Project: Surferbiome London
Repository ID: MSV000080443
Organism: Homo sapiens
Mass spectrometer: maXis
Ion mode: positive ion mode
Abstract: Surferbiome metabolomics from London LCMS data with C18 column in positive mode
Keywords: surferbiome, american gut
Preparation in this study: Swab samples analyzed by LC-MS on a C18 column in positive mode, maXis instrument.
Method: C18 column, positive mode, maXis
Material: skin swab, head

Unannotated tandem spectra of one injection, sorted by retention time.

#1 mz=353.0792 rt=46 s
strong (>30%): 353.0798 308.7519
medium (5-30%): 334.8053 333.1960 333.1560 330.9139 315.0711 272.0697 269.0779 226.1282 184.1059 178.0711 174.8969 168.0332

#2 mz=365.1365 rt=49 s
strong (>30%): 365.1351
medium (5-30%): 293.7243 237.0724 232.0370 227.1216 223.1072 207.0642 199.0258 175.0914 168.0774 167.0699 166.8859 115.0714 110.0314

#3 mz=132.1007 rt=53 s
strong (>30%): 132.1005 86.0941
medium (5-30%): 115.0842 113.0560

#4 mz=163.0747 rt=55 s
strong (>30%): 163.0742 105.0507
medium (5-30%): 147.0668 145.0872 145.0192 143.9893 142.0471 129.0759 128.0774 127.0766 106.0397 105.0335 84.0878 77.0311

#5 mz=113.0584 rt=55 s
strong (>30%): 113.0590 95.0482 85.0643
medium (5-30%): 86.0662 85.0274

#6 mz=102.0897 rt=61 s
strong (>30%): 102.0897 97.0262 91.0264 88.0193 79.0186
medium (5-30%): 84.9559 84.0295 82.8980

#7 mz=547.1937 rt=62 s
strong (>30%): 337.1049
medium (5-30%): 397.0968 342.0859 339.1802 338.1099 327.9011 298.1045 297.1340 251.1020 233.0789 225.0741 199.1044 163.0815 158.8195

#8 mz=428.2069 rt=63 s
strong (>30%): 149.0576 114.0895
medium (5-30%): 357.1308 353.0964 340.0596 339.1182 316.0667 277.0729 275.0945 225.1113 223.0924 183.0992 163.1095 123.0811

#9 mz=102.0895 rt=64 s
strong (>30%): 102.0895 88.0229 84.9614 79.0153

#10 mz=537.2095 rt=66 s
strong (>30%): 337.1032 225.1085
medium (5-30%): 365.1329 338.1081 283.9679 267.0826 263.0857 255.1186 224.0673 223.0959 209.9892 199.0539 160.9965 149.0566

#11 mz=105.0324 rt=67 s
strong (>30%): 105.0336 83.0103
medium (5-30%): 84.9596

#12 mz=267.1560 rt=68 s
strong (>30%): 267.1557 249.1509 209.1165 205.0496 203.0308 195.0941 156.0461 153.0742 153.0559 145.1006 132.1026 132.0308 106.0376 93.0709

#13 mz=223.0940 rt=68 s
strong (>30%): 223.0924 178.1240
medium (5-30%): 207.0326 206.0784 205.0894 201.0697 189.1292 187.1306 177.0564 165.0522 163.0367 147.0743 137.0548 109.0618

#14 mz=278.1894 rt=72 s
strong (>30%): 278.1869 262.0741 250.0668 234.1390 233.1295 231.0267 224.0345 220.0564 219.0462 215.0487 201.0246 191.0875 139.0353 77.0869

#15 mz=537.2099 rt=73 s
strong (>30%): 338.1050 337.1029 225.1091
medium (5-30%): 416.1273 371.0694 361.1124 314.1118 301.1635 283.1176 243.0875 239.0936 226.1143 223.0946 199.0987

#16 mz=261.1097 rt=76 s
strong (>30%): 261.1090 126.0985
medium (5-30%): 242.1523 227.0926 224.1326 219.0902 189.0553 173.0755 162.0777 155.0320 153.0869 145.9614 143.0081 93.0670

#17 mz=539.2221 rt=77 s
strong (>30%): 337.1046
medium (5-30%): 370.1164 365.1365 339.1122 338.1101 265.1012 247.0488 225.1095 212.0885 193.0503 191.1025 149.0568 144.0751 111.0429

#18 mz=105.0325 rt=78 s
strong (>30%): 105.0343
medium (5-30%): 105.1022 105.0674 104.1058 104.0674

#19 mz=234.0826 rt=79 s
strong (>30%): 234.0835 199.0958
medium (5-30%): 227.9642 217.1146 216.0614 211.0592 205.0809 190.1299 155.0668 147.1141 140.0798 125.0894 109.0618 89.0215

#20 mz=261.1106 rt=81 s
strong (>30%): 261.1102 227.0916 201.0275
medium (5-30%): 244.0336 243.1866 243.1265 207.1398 204.0204 180.0846 171.0848 144.0680 143.1044 127.0714 125.0583

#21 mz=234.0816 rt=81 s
strong (>30%): 234.0781 215.0574 199.0993 154.0708 142.0849
medium (5-30%): 223.2259 214.0965 207.0498 207.0240 193.0807 192.0959 163.0729 158.0839 155.0692

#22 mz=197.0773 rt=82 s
strong (>30%): 197.0747 180.0926 154.0905 153.1003 151.0361 145.9662 137.0920 137.0571 136.0722 123.0766 113.0925 106.0356 98.9843 93.0709

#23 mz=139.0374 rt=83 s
strong (>30%): 139.0372 111.0407
medium (5-30%): 132.0535 125.0604 121.0625 120.9794 118.0479 112.0485 110.0584 103.9700 98.0667 97.9939 93.0302 91.0540

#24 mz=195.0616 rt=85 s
strong (>30%): 195.0610 179.0696 178.1266 176.0474 166.1188 161.0897 153.0484 149.0079 139.1103 137.0547 136.0724 133.0858 107.0491 89.0552

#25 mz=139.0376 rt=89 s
strong (>30%): 139.0393 111.0433 93.0313
medium (5-30%): 122.1016 122.0752 118.9677 116.9641 116.0030 113.0989 110.1023 105.8903 97.0673 97.0282 93.0652

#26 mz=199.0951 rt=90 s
strong (>30%): 191.0312 190.0790 181.0840 177.9782 175.0414 169.1197 166.0626 165.0898 153.0916 145.0534 123.0810 121.0255 113.9652 95.0462

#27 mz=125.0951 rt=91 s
strong (>30%): 125.0957
medium (5-30%): 108.0893 107.9498 107.0855 107.0532 106.9874 97.0605 84.9723 83.0465 79.0505

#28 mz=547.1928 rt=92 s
strong (>30%): 337.1067
medium (5-30%): 407.0533 399.0678 365.1222 340.1107 339.1175 338.1097 318.9887 271.0244 234.0834 233.0790 231.1777 206.0641 157.0857

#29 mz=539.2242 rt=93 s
strong (>30%): 337.1055
medium (5-30%): 423.2453 369.1163 365.1011 338.1088 305.1435 263.0209 225.1396 225.1094 198.2440 195.0634 185.0859 143.1080 105.0308

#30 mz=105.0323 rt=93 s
strong (>30%): 105.0316
medium (5-30%): 103.0498

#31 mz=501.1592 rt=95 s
strong (>30%): 501.1602 338.1132
medium (5-30%): 419.1293 376.9974 339.1217 337.1092 334.0962 326.1110 299.1075 297.1683 239.0905 229.1001 168.0743 133.1042

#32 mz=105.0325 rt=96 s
strong (>30%): 105.0318
medium (5-30%): 87.0389

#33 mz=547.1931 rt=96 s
strong (>30%): 338.1058 337.1051 233.0789
medium (5-30%): 467.0940 403.0887 367.2005 365.1389 339.1090 333.2137 293.0828 274.1127 248.1843 185.0967 123.0523

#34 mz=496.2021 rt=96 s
strong (>30%): 338.1071 337.1049
medium (5-30%): 389.0963 347.1333 339.1061 299.1490 299.1084 282.0949 248.0621 209.0770 199.0706 186.0809 185.0816 167.0706

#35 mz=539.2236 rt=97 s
strong (>30%): 337.1049 225.1101
medium (5-30%): 366.1423 339.1161 338.1086 336.0792 334.9578 333.1267 227.1185 223.0914 217.0882 215.0807 207.0984 111.0764

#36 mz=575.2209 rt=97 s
strong (>30%): 365.1363 337.1061
medium (5-30%): 371.0693 367.1814 330.3208 329.1044 313.1331 299.0009 263.0822 259.1698 249.0462 233.0785 199.0566 185.0859

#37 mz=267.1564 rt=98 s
strong (>30%): 267.1581 255.0582 251.1242 221.1548 220.1302 209.1115 195.0580 193.0835 185.1130 167.0751 163.1120 137.0921 121.1042 95.0819

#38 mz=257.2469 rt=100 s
strong (>30%): 257.2487 183.1010 168.1518 163.0768
medium (5-30%): 239.1235 224.1507 221.0928 219.9888 217.0825 141.0916 133.0860 126.0585 117.0911 109.0972

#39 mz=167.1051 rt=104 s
strong (>30%): 167.1044 162.0222 155.0495 151.9881 148.0536 141.0586 139.0768 126.0317 125.0517 124.0882 123.0899 120.0826 109.0635 107.0822

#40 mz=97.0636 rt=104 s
strong (>30%): 97.0635 82.9977 78.9941

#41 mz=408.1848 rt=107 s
strong (>30%): 330.1185 298.1044 235.1509 233.0805 229.1086 225.1074 213.1029 211.0949 191.0586 167.0690 95.0508
medium (5-30%): 301.0737 299.0971 195.0662

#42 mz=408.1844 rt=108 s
strong (>30%): 244.0823 229.1093 223.0946 195.0621 183.1358 167.0706 150.1409
medium (5-30%): 303.0869 255.0707 247.0644 201.0753 196.1004 168.0762 106.0887

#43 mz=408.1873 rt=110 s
strong (>30%): 303.0914 245.1217 221.0738 211.0941 203.1072 168.0743 167.0710 101.0578
medium (5-30%): 292.1081 248.0997 229.0398 209.0704 207.1013 189.1607

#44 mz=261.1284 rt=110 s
strong (>30%): 261.1310
medium (5-30%): 248.0904 245.1435 220.0889 207.1392 189.1266 174.1195 171.1004 165.0887 160.8073 141.0891 136.0768 135.0792 99.0781

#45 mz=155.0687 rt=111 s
strong (>30%): 155.0688 139.0780 137.0990 109.0618 95.0838
medium (5-30%): 141.0372 136.0861 133.0492 128.1426 127.0737 114.0586 113.0608 112.0506 97.0640

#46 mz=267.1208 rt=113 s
strong (>30%): 251.0486 250.7556 249.1497 249.0995 245.0718 219.0725 182.9959 175.1176 174.0512 170.0541 166.1034 117.0888 115.0393 84.0476

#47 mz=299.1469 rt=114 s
strong (>30%): 299.1439 297.1284 297.0952 283.1729 278.1693 109.0619
medium (5-30%): 281.1416 269.0973 267.1476 225.1130 185.8440 183.1023 181.0849 123.0833

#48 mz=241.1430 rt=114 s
strong (>30%): 241.1410 199.0567 197.0770 193.0446 182.1178 180.0447 172.9543 165.0268 155.0672 151.0362 137.0572 124.0511 123.0458 95.0509

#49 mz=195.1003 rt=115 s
strong (>30%): 195.1020
medium (5-30%): 182.0589 178.0963 177.1280 171.0200 167.1095 155.0616 149.0583 148.0923 136.0723 121.0649 115.0267 99.0793 85.0622

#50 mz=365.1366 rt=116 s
strong (>30%): 365.1350
medium (5-30%): 319.1561 317.1563 277.0915 270.1060 207.0529 203.0621 185.0833 181.0459 172.9727 167.0705 141.1011 129.1008 87.1002

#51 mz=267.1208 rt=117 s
strong (>30%): 267.1220 231.1387 209.0858 183.1387 147.0443 99.0417
medium (5-30%): 265.0724 249.1489 233.0830 183.0957 127.0402 125.0540 107.0843 99.0773

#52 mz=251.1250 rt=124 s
strong (>30%): 251.1256
medium (5-30%): 235.1277 233.0804 215.1259 201.8145 195.0995 191.0706 189.1154 175.1123 143.1008 131.0345 120.0825 105.0349 85.0291

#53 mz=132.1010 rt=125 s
strong (>30%): 132.1010 86.0944
medium (5-30%): 91.0909 87.0927
weak (<5%): 123.0215 86.9073

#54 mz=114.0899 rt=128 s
strong (>30%): 114.0906
medium (5-30%): 97.0633 95.0818
weak (<5%): 97.0986

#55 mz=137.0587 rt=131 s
strong (>30%): 137.0573
medium (5-30%): 132.0262 128.8952 122.0335 118.0631 114.9647 111.0827 109.0618 108.0531 91.1098 91.0548

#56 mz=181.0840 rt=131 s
strong (>30%): 181.0839 165.0910 125.0622 123.0406
medium (5-30%): 164.1086 163.0755 162.0889 160.0368 159.9676 158.0514 123.0986 107.0486 99.0385 93.0670

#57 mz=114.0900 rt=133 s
strong (>30%): 114.0901
medium (5-30%): 97.0632 96.0789

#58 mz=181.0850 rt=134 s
strong (>30%): 181.0835 165.0897
medium (5-30%): 168.0899 164.0833 163.0741 163.0054 141.9547 135.0789 125.0636 123.0793 121.0561 119.0892 101.1398 99.0832

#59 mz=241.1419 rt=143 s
strong (>30%): 241.1404
medium (5-30%): 223.1296 223.0961 207.1387 207.0954 205.1184 195.0995 179.1079 163.1122 149.0917 123.0802 111.0784 107.0847 95.0489

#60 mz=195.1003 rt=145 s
strong (>30%): 195.0987 117.0709
medium (5-30%): 180.0925 178.0973 177.0865 157.1205 152.0736 151.1046 149.1025 141.0890 136.0729 107.0820 105.0674 94.9403

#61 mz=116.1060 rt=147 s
strong (>30%): 116.1058
medium (5-30%): 98.0945

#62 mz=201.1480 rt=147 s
strong (>30%): 183.1389 182.1126 182.0885 167.1060 165.0914 162.0426 125.0718 118.9223 109.0993 105.0677 99.0794 95.0839 88.0583 85.0641

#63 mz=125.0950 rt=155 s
strong (>30%): 125.0956
medium (5-30%): 107.0843 105.0696 97.1007 97.0635 91.0523 83.0484 81.0658

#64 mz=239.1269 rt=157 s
strong (>30%): 239.1241 163.0771
medium (5-30%): 223.1608 223.1308 221.1136 221.0860 220.1396 183.0688 169.0889 164.0910 139.0754 133.0860 107.0863 99.0425

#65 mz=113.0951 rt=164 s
strong (>30%): 113.0946 95.0846
medium (5-30%): 101.9811 96.0847

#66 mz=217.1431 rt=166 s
strong (>30%): 217.1460 213.0973 199.0987 191.1137 189.0906 181.0856 174.0724 173.0805 165.0901 141.0684 135.1163 121.1021 105.0311 97.1066

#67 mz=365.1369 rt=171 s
strong (>30%): 365.1363
medium (5-30%): 329.2270 328.3943 311.1926 293.2096 259.1185 213.0983 207.0640 187.1088 171.1160 167.0708 143.1080 125.0915 102.0634

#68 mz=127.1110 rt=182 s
strong (>30%): 127.1126 112.1137 109.1002 99.0025
medium (5-30%): 110.1022 83.0483 74.9981

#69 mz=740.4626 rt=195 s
strong (>30%): 740.4587 133.0840
medium (5-30%): 723.4323 411.1891 409.2171 397.2109 383.2008 381.1519 367.2090 365.1900 353.1968 281.1477 181.0479 177.1100

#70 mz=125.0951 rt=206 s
strong (>30%): 125.0943 97.0996
medium (5-30%): 122.9753 107.0859 102.9894 102.9733 98.9230 83.0846 83.0484

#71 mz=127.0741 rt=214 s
strong (>30%): 127.0745
medium (5-30%): 109.1000 109.0618 108.0366 85.0640 83.0445

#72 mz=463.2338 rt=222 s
strong (>30%): 349.1810 307.1696 283.1700 173.0590 131.0480 107.0484
medium (5-30%): 410.2007 409.2030 331.1703 308.1722 284.1721 251.1254 189.1288 147.0798

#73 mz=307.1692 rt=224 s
strong (>30%): 291.1924 291.1641 289.1750 273.1810 271.1509 246.1125 221.1164 183.0982 173.0967 163.1120 147.1153 137.0944 131.0488 107.0467

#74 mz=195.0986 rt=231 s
strong (>30%): 195.1006
medium (5-30%): 185.1075 178.1293 177.1249 163.0637 163.0372 159.1115 159.0726 151.1094 151.0435 149.1342 133.1006 123.0788 107.0821

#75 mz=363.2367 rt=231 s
strong (>30%): 345.2268 327.2185 293.2099 291.1935 263.1960 217.1378 203.1268 179.0687 167.0682 164.0781 163.0750 153.0903 111.0829 109.1000

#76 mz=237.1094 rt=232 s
strong (>30%): 237.1117
medium (5-30%): 219.1342 197.0787 191.1410 158.0614 147.0779 136.0513 135.1161 130.0352 127.0804 123.0810 123.0435 120.0861 105.0308

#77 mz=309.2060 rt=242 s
strong (>30%): 307.1849 307.1503 293.1785 291.1949 290.2094 273.1865 257.1844 247.1363 167.1067 163.1129 151.1126 149.1309 149.0945 125.0936

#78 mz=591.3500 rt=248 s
strong (>30%): 278.1906
medium (5-30%): 351.2141 351.1713 279.1932 261.1110 233.1327
weak (<5%): 353.1922 280.1998 234.1368 203.0805 191.0841 155.0976 123.0766 119.0863

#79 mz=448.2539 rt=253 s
strong (>30%): 413.2172 227.1273
medium (5-30%): 431.2327 414.2226 411.2763 393.2575 251.1282 245.1390 239.1233 228.1333 209.1518 189.1152 163.0739 151.0756

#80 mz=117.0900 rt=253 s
strong (>30%): 117.0867 110.6202 91.0511

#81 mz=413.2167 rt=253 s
strong (>30%): 413.2159 411.2615 394.2336 393.2658 379.2154 377.2392 233.1477 227.1294 225.1166 209.1489 143.1056 127.1090 123.0796 107.0824

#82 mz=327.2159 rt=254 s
strong (>30%): 311.2188 311.1812 309.2065 293.2077 293.1737 291.1949 263.1630 209.1143 171.1031 149.0587 135.0775 109.1012 99.0418 93.0709

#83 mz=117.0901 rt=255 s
strong (>30%): 115.0628

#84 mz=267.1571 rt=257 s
strong (>30%): 267.1573
medium (5-30%): 237.1853 221.1516 221.1102 189.1095 187.7837 183.1007 163.1060 155.1071 155.0047 143.1023 131.0845 109.1020 99.1128

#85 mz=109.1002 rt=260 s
strong (>30%): 109.1008
medium (5-30%): 86.9997

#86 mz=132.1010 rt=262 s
strong (>30%): 132.1021 86.0949
medium (5-30%): 113.9630 87.0927

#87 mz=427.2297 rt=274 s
strong (>30%): 427.2281 425.2148 411.2735 395.2781 227.1276
medium (5-30%): 411.2378 409.2612 394.2578 393.2303 377.2673 375.2264 275.1275 149.0585 143.1039

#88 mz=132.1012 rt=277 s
strong (>30%): 132.1002 86.0956
medium (5-30%): 113.9609 105.0818 89.0590

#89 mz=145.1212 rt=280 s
strong (>30%): 145.1212 103.0707 89.0558
medium (5-30%): 141.0678 132.9460 127.1140 125.0938 122.0928 115.0329 104.0735 101.0578 99.0416 89.1040 89.0702

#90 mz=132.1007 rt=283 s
strong (>30%): 132.1010 86.0945
medium (5-30%): 87.0976
weak (<5%): 99.1247 95.1284

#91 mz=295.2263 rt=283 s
strong (>30%): 295.2279 277.2160 276.2035 211.1660 209.1223 193.1608 177.1625 177.1233 175.1465 171.1376 165.1302 127.1128 125.0902 99.0772
